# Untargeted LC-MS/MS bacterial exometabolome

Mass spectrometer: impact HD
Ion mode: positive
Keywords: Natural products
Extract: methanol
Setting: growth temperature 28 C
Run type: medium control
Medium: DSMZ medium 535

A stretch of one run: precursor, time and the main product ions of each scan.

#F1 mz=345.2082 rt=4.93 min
strong (>30%): 70.0133 110.0291 223.1303 229.1317 251.1282
medium (5-30%): 84.0341 86.0494 104.9505 104.9908 112.0426 147.0767 163.0389 178.1034 182.9218 183.1192 197.0713 214.1054 217.1087 224.1373 230.1319 244.1461 262.9626

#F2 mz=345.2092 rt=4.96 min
strong (>30%): 70.0127 110.0294 223.1310 229.1312 251.1277
medium (5-30%): 104.9465 120.0420 138.0280 163.0404 169.0755 178.1022 183.1183 186.1060 198.9637 214.1035 217.1070 224.1339 235.0964 244.1380 252.1303 311.1684 330.1837

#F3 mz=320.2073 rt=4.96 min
strong (>30%): 120.0408 166.0534
medium (5-30%): 103.0108 121.0451 131.0108
weak (<5%): 85.0533 110.0262 129.0648 130.0329 136.0383 149.0237 156.0460 167.0594 252.9423 274.9542

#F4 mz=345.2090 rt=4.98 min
strong (>30%): 70.0138 110.0288 223.1308 251.1299
medium (5-30%): 84.0307 104.9499 104.9923 112.0468 163.0434 169.0784 178.1028 182.9201 183.1206 197.0800 214.1038 224.1364 229.1299 230.1322 244.1446 252.1340 262.9621 311.1666

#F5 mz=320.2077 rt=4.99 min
strong (>30%): 120.0407
medium (5-30%): 70.0130 103.0104 104.9486 121.0448 136.0428 166.0547
weak (<5%): 107.0045 262.9639

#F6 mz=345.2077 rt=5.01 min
strong (>30%): 70.0128 110.0294 214.1031 223.1318 229.1300 251.1288
medium (5-30%): 86.0497 104.9474 104.9933 112.0437 127.0494 138.0278 142.0610 163.0432 169.0757 178.1043 182.9220 197.0755 206.1020 244.1474 252.1339 262.9583

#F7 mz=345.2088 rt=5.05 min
strong (>30%): 110.0291 223.1313 251.1292
medium (5-30%): 70.0133 104.9495 113.0276 139.0346 155.0504 163.0415 169.0770 178.1035 179.1031 183.1194 197.0741 214.1021 217.1074 224.1352 229.1293 230.1341 244.1464 252.1320 345.2048

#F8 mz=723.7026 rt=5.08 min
strong (>30%): 205.0928 323.1572 430.2207 527.2775 682.3524
medium (5-30%): 118.0449 120.0401 159.0796 212.1116 269.0858 380.1599 395.2213 397.1535 410.1925 428.6916 471.2390 485.2323 485.7361 528.2809 533.7594 673.3438 682.8658

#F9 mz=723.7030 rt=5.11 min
strong (>30%): 120.0411 205.0936 323.1580 527.2776
medium (5-30%): 212.1140 226.0928 269.0863 380.1631 395.2178 397.1518 410.1970 430.2240 471.2377 485.2369 485.7400 528.2843 533.7636 632.8166 673.3344 674.3555 682.3591 682.8499

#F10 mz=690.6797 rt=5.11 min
strong (>30%): 229.1309 331.1489 428.2066 547.4712
medium (5-30%): 120.0417 195.0837 212.1138 226.0929 269.0876 278.1308 296.1457 314.1209 323.1548 380.1630 395.2183 397.1519 428.6925 429.2076 485.2274 548.4795 673.3469 682.8605

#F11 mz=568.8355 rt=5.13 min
strong (>30%): 230.0900
medium (5-30%): 70.0115 72.0282 104.9473 169.0671 201.0899 213.0583 226.0910 231.0975 264.1161 453.2666 468.2394 469.2341 566.3450

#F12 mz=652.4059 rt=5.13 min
strong (>30%): 244.1075 337.0901
medium (5-30%): 70.0131 72.0286 119.0383 147.0406 169.1030 185.1341 197.1038 205.0859 213.0632 213.1353 226.0970 230.0914 310.1945 338.0921 381.2742 409.2725 419.7082 427.2393 440.2449 649.3617

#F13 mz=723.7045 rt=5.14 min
strong (>30%): 120.0406 205.0928 323.1559 527.2785 632.8232 673.3442
medium (5-30%): 70.0136 195.0857 212.1142 226.0941 269.0868 278.1315 295.1590 380.1551 397.1541 410.1901 430.2268 485.2351 528.2845 533.7632 674.3519 682.3568

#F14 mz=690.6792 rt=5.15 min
strong (>30%): 229.1307 331.1463 428.2055 547.4684 548.4769
medium (5-30%): 70.0129 120.0414 226.0952 251.1297 269.0850 296.1414 323.1581 395.2174 397.1535 429.2079 439.2864 485.2291 632.8178 673.3470 674.3507 682.3516 682.8582

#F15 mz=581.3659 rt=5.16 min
strong (>30%): 581.3633
weak (<5%): 110.0305 128.9147 136.0351 183.1176 229.1339 235.0922 251.1314 252.1280 264.9331 296.1430 325.1504 471.2140

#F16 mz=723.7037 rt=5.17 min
strong (>30%): 205.0937 323.1571 430.2212 527.2780 682.8557
medium (5-30%): 118.0472 120.0412 195.0832 212.1127 226.0939 363.1700 380.1606 382.1973 395.2202 397.1548 410.1888 431.2250 485.2311 528.2847 668.3535 673.3487 674.3486

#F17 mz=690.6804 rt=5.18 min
strong (>30%): 229.1301 428.2078 547.4696 548.4739
medium (5-30%): 120.0420 212.1147 223.1345 226.0984 234.0804 269.0878 278.1288 323.1560 331.1413 332.1544 380.6601 395.2191 429.2039 439.2852 485.2349 485.7374 624.3211 682.8475

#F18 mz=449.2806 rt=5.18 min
strong (>30%): 449.2796
medium (5-30%): 110.0299
weak (<5%): 109.0587 130.0475 155.0611 201.0797 223.1302 225.0238 235.0942 251.1277 266.0972 365.1281 388.1997 447.2803

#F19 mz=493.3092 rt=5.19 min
strong (>30%): 229.1329 493.3085
medium (5-30%): 104.9493 136.0376 230.1353 235.1212 363.1640 420.2290
weak (<5%): 105.0260 128.9179 161.0605 162.0195 188.9787 228.9561 244.9295 286.1538 377.1685 380.1677 491.3101

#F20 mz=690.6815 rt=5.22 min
strong (>30%): 229.1299 428.2065 547.4691 548.4728
medium (5-30%): 120.0405 195.0860 212.1157 217.0568 223.1332 226.0946 251.1338 323.1565 331.1487 395.2216 397.1595 411.1789 429.2064 439.2799 526.2633 549.4761 632.8173 673.3405

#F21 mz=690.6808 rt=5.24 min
strong (>30%): 428.2035 547.4702
medium (5-30%): 120.0404 135.0794 212.1152 223.1308 226.0939 229.1305 278.1327 280.2430 323.1559 331.1470 365.1288 395.2231 397.1542 429.2050 439.2809 526.2593 548.4749 549.4740 682.3563 682.8545

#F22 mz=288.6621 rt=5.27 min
strong (>30%): 110.0296 116.0299 178.1026 223.1302
medium (5-30%): 70.0129 86.0483 111.0306 138.0323 251.1270
weak (<5%): 117.0305 155.0627 181.0812 206.1045 218.1070 221.1354

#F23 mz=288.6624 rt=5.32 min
strong (>30%): 110.0285 116.0296 223.1309 251.1275
medium (5-30%): 70.0102 86.0495 111.0326 178.1045 206.1066 252.1329
weak (<5%): 107.0178 129.0618 179.1072 224.1310 234.1022

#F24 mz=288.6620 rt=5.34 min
strong (>30%): 110.0290 116.0303 178.1035 223.1319
medium (5-30%): 70.0143 86.0479 138.0321 155.0544 179.1060 206.1022 224.1367 251.1286
weak (<5%): 93.0006 95.0150 120.9962 123.0155 252.1311

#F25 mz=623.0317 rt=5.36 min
strong (>30%): 540.0026 623.0323
medium (5-30%): 331.9399 351.9447 393.9598 413.9688 415.9663 455.9813 475.9861 477.9836 541.0060 558.0117
weak (<5%): 291.9219 329.9438

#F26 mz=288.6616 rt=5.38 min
strong (>30%): 110.0286 116.0298 178.1053 223.1326
medium (5-30%): 70.0127 86.0487 111.0317 138.0288 224.1368 228.2100 229.2107 251.1289 252.1293
weak (<5%): 95.0150 104.9479 117.0296 146.9651

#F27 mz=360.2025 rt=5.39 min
strong (>30%): 360.2030
medium (5-30%): 137.0240 146.9638 163.0447 358.2108
weak (<5%): 183.0676

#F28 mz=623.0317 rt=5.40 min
strong (>30%): 477.9809 540.0020 623.0316
medium (5-30%): 351.9459 393.9595 413.9658 415.9645 455.9806 457.9785 475.9871 541.0055 558.0126
weak (<5%): 228.9593 289.9264 331.9389 559.0179

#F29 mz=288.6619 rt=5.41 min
strong (>30%): 110.0290 116.0286 223.1306 251.1282
medium (5-30%): 70.0133 86.0514 111.0299 138.0293 178.1039 183.1261 206.1040 224.1328 252.1247
weak (<5%): 117.0332 203.0361 206.1373 218.1070 228.2092

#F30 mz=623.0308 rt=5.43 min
strong (>30%): 477.9829 540.0017 623.0316
medium (5-30%): 331.9394 351.9480 393.9599 413.9659 415.9649 455.9798 457.9730 475.9879 541.0029 558.0156
weak (<5%): 269.9181 333.9356 353.9411 373.9531 478.9838
